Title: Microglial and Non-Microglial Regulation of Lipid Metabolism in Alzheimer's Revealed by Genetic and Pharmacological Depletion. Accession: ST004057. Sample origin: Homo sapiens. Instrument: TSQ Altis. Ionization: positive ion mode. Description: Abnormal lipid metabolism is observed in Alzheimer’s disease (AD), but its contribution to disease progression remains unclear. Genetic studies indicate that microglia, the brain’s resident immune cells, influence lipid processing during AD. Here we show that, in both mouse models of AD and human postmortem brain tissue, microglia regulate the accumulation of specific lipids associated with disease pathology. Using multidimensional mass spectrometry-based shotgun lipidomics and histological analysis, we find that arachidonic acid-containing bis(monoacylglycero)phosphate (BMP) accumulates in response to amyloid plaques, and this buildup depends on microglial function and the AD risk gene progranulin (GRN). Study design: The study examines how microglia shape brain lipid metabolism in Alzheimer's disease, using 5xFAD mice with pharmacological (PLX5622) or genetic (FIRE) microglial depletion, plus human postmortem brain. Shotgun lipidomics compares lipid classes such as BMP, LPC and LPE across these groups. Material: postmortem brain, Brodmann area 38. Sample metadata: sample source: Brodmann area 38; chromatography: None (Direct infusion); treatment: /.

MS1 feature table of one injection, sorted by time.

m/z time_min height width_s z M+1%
803.1 0.09 2.1e5 3 - -
582.6 0.10 3.0e5 4 - -
824.8 0.11 3.2e5 6 - -
611.9 0.14 1.9e5 4 - -
523.7 0.16 9.9e4 6 - -
